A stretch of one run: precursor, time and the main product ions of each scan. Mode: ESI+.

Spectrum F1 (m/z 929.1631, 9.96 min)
99.0827:29 117.0893:79 118.1221:23 175.1322:80 233.1726:40 255.1570:26 299.7245:21 331.2068:41 332.2532:23 389.2570:47 447.2976:59 448.2982:28 505.3427:87 563.3809:80 621.4228:38 622.4277:33 679.4521:74 680.4697:28 681.4612:38 737.5065:100 738.5020:31 793.5300:29 795.5441:70 796.5331:34 797.5551:24 853.5992:50 854.6000:27 911.6292:58

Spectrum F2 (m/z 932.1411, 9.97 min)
99.0931:5 117.0903:11 176.1339:6 177.1378:5 234.1777:5 273.1854:5 372.2497:7 388.8470:4 389.2499:15 447.2991:10 448.3178:7 505.3367:20 506.3369:6 547.6472:5 563.3787:7 564.4041:5 619.4083:7 621.4096:16 622.4270:5 679.4692:19 680.4779:7 737.5151:12 738.5139:4 795.5407:14 913.6222:4 929.6816:9 930.1688:8 932.1445:100

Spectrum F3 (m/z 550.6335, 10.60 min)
80.9472:6 158.9651:6 162.0480:5 175.0295:4 176.0642:6 177.0651:4 180.8741:4 198.0243:4 211.0724:3 212.9276:3 269.0884:4 269.9554:4 339.1497:4 460.3701:5 472.3425:4 550.6320:100

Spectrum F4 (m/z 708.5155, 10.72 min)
177.0757:7 198.8941:7 208.8836:7 216.9220:8 231.1232:8 243.0925:7 284.8121:8 313.2099:7 354.9869:7 438.2783:8 438.8146:9 439.1972:8 467.8120:8 471.3651:7 495.2648:85 496.2714:17 497.2740:13 503.0078:7 551.3284:98 552.3300:33 607.3904:100 607.4638:8 608.3981:44 663.4526:56 664.4645:30 706.1447:53 706.4803:77 706.8146:46

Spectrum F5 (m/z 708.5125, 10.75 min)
383.1395:2 384.1464:3 439.2061:23 440.2062:9 495.2669:81 496.2701:25 497.2752:9 551.3275:100 551.5212:3 552.3331:36 553.3397:8 554.3434:2 607.3913:98 608.3936:37 609.3965:9 663.4533:54 664.4573:22 665.4593:5 706.1562:5 706.4855:6 706.8152:5

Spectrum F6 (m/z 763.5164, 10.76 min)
98.0722:7 101.0711:100 102.1223:6 158.0235:7 170.0298:5 175.0384:6 176.0638:6 190.9064:15 228.9218:7 268.9324:6 275.1659:7 279.9737:7 283.1116:8 311.1459:7 419.9405:6 432.5213:11 452.0015:6 468.9804:5 596.9114:6 607.3908:6

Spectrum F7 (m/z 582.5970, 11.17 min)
171.1185:2 173.9780:2 175.0384:3 176.0612:3 184.8842:4 185.8893:2 199.0703:2 210.0656:3 213.1055:2 227.0754:2 230.0174:2 245.0800:2 254.2482:6 255.2562:2 261.9727:2 281.2954:31 282.2806:100 283.2836:32 284.2878:3 299.3052:60 300.3051:9 310.3167:5 462.2193:2 537.5408:18 538.5344:9 539.5315:3

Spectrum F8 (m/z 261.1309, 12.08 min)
91.0553:10 108.0370:4 120.0609:4 134.0957:4 136.0579:5 160.1215:4 168.0807:6 172.1139:6 173.0637:5 177.0889:4 177.1208:5 178.0960:5 178.1588:8 179.1603:5 182.0769:6 192.0819:5 198.0973:6 199.1214:6 202.1180:5 206.1342:5 207.1257:5 215.1231:7 222.0935:4 224.1012:4 261.1309:100

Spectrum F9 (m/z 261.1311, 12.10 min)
90.9771:7 122.0950:4 131.0846:5 136.1122:5 146.0867:4 164.0876:5 177.0716:6 178.0116:4 178.0854:7 178.1556:4 181.0631:4 182.0919:4 187.0732:6 190.1127:5 193.0886:5 204.0936:5 217.1082:4 222.0935:6 226.1182:4 259.1680:6 261.1299:100

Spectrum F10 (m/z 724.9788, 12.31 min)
248.9014:2 582.0244:5 602.0337:5 619.9478:3 637.9418:4 663.9375:3 665.9487:3 681.9510:10 683.9516:22 684.9694:4 685.9487:6 686.9536:3 701.9609:100 702.9632:12 703.8726:3 703.9600:34 704.9652:7 711.9561:17 713.9573:6

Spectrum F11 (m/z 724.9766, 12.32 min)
582.0223:11 583.0275:2 602.0215:6 603.0324:3 619.9456:2 622.0313:2 622.0592:2 623.9402:2 637.9506:3 663.9410:3 681.9583:11 683.9559:22 685.9504:12 701.9630:100 702.9647:15 703.9581:42 704.1161:2 704.9564:6 711.9552:18 713.9493:5 724.9726:6

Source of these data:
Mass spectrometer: impact
Sample: run type: blank; method: C18 RP-UHPLC, Bruker Maxis Impact, positive ESI
Data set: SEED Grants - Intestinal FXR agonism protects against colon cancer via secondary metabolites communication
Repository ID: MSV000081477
